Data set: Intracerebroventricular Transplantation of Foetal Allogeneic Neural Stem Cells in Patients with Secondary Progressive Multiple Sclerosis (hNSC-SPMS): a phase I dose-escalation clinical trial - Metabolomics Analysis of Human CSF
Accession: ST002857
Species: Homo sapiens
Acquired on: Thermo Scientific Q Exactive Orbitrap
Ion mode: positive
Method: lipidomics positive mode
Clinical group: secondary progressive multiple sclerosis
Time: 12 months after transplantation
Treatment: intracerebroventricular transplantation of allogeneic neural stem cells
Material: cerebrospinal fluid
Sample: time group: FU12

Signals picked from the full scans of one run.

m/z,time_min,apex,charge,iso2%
170.1733,4.68,3.0e4,-,-
575.3198,4.68,2.7e4,-,-
211.1935,4.68,2.4e4,-,-
570.4574,4.68,2.2e4,-,-
302.3053,4.68,2.0e4,-,-
794.4462,4.68,1.7e4,-,-
210.1205,4.70,2.0e5,-,-
271.0506,4.70,5.3e4,-,-
228.0196,4.70,4.8e4,-,-
538.3163,4.70,2.5e4,-,-
265.1434,4.70,2.4e4,-,-
493.1664,4.70,2.2e4,-,-
193.0065,4.72,3.6e4,-,-
433.1083,4.72,2.8e4,-,-
284.1857,4.72,2.0e4,-,-
184.1332,4.72,1.6e4,-,-
399.1655,4.72,1.5e4,-,-
459.1865,4.75,1.1e5,1,-
451.1194,4.75,7.1e4,-,-
475.1644,4.75,6.6e4,-,-
255.1033,4.75,6.0e4,-,-
678.3634,4.75,4.2e4,-,-
278.1276,4.75,3.7e4,-,-
478.1383,4.75,3.5e4,-,-
181.0285,4.77,2.4e5,-,-
177.0436,4.77,2.3e5,-,-
221.1234,4.77,2.3e5,-,-
218.1066,4.77,1.9e5,-,-
175.0643,4.77,1.8e5,-,-
237.1375,4.77,1.8e5,-,-
235.1219,4.77,1.7e5,-,-
241.0861,4.77,1.7e5,-,-
218.0700,4.77,1.7e5,-,-
159.0328,4.77,1.6e5,-,-
140.0019,4.77,1.6e5,-,-
260.1535,4.77,1.5e5,-,-
301.0447,4.77,1.4e5,-,-
249.2537,4.77,1.2e5,-,-
342.0712,4.77,1.1e5,-,-
177.0799,4.77,1.1e5,-,-
217.1113,4.77,1.1e5,-,-
146.1540,4.77,1.1e5,-,-
277.1688,4.77,1.1e5,-,-
158.0490,4.77,1.0e5,-,-
319.0554,4.77,1.0e5,-,-
237.1011,4.77,9.9e4,-,-
326.0937,4.77,9.6e4,-,-
279.1844,4.77,9.2e4,-,-
236.0725,4.77,9.0e4,-,-
303.0778,4.77,8.8e4,-,-
279.1118,4.77,8.7e4,-,-
235.2381,4.77,8.0e4,-,-
216.0909,4.77,7.8e4,-,-
241.1228,4.77,7.5e4,-,-
260.0808,4.77,7.3e4,-,-
239.1259,4.77,6.7e4,-,-
261.1550,4.77,6.6e4,-,-
258.1380,4.77,6.1e4,-,-
321.0799,4.77,5.9e4,-,-
204.0901,4.77,5.8e4,-,-
247.1140,4.77,5.7e4,-,-
199.0756,4.77,5.5e4,-,-
201.1085,4.77,4.8e4,-,-
198.0803,4.77,4.6e4,-,-
199.0390,4.77,4.5e4,-,-
496.3401,4.77,4.3e4,-,-
323.0770,4.77,4.2e4,-,-
256.1842,4.77,4.1e4,-,-
524.3716,4.77,3.4e4,-,-
222.0924,4.77,3.2e4,-,-
195.0541,4.77,3.1e4,-,-
266.1448,4.77,2.7e4,-,-
217.0417,4.77,2.7e4,-,-
259.0965,4.77,2.7e4,-,-
222.1237,4.77,2.5e4,-,-
176.0231,4.77,2.4e4,-,-
216.9814,4.77,1.8e4,-,-
204.1139,4.79,2.0e5,-,-
178.0501,4.79,1.9e5,-,-
220.0279,4.79,1.6e5,-,-
158.0116,4.79,1.6e5,-,-
165.0511,4.79,1.6e5,-,-
263.1342,4.79,1.5e5,-,-
185.0828,4.79,1.5e5,-,-
161.0144,4.79,1.4e5,-,-
161.0660,4.79,1.4e5,-,-
225.1085,4.79,1.4e5,-,-
140.9858,4.79,1.3e5,-,-
197.0222,4.79,1.3e5,-,-
241.0361,4.79,1.2e5,-,-
155.9955,4.79,1.1e5,-,-
180.0454,4.79,8.8e4,-,-
160.0169,4.79,8.4e4,-,-
143.0552,4.79,7.8e4,-,-
216.0531,4.79,7.5e4,-,-
158.9726,4.79,7.2e4,-,-
176.9832,4.79,6.5e4,-,-
379.0750,4.79,6.5e4,-,-
160.0066,4.79,6.4e4,-,-
201.0973,4.79,6.0e4,-,-
261.1810,4.79,5.6e4,-,-
237.0637,4.79,5.5e4,-,-
238.0612,4.79,5.4e4,-,-
179.0478,4.79,5.2e4,-,-
216.0279,4.79,4.7e4,-,-
142.0350,4.79,4.3e4,-,-
221.1599,4.79,4.2e4,-,-
157.9910,4.79,4.0e4,-,-
179.0765,4.79,3.3e4,-,-
217.0118,4.79,3.3e4,-,-
159.9701,4.79,3.2e4,-,-
223.1211,4.79,3.0e4,-,-
284.3313,4.79,2.5e4,-,-
181.0146,4.81,2.7e5,-,-
141.9835,4.81,2.2e5,-,-
183.0101,4.81,1.3e5,-,-
140.9958,4.81,9.9e4,-,-
175.9854,4.81,9.5e4,-,-
182.0223,4.81,9.2e4,-,-
157.9747,4.81,8.6e4,-,-
175.0014,4.81,7.9e4,-,-
204.9938,4.81,5.5e4,-,-
257.9329,4.81,5.0e4,-,-
239.9778,4.81,3.7e4,-,-
142.9913,4.81,3.6e4,-,-
240.0278,4.81,3.5e4,-,-
262.8883,4.81,3.3e4,-,-
220.9711,4.81,2.9e4,-,-
247.1666,4.83,1.2e5,-,-
280.9543,4.83,5.9e4,-,-
146.1653,4.83,5.2e4,-,-
362.9574,4.83,4.6e4,-,-
363.9548,4.83,1.7e4,-,-
164.9206,4.85,7.9e4,-,-
154.1201,4.85,5.0e4,-,-
140.1046,4.85,3.7e4,-,-
233.1494,4.85,2.2e4,-,-
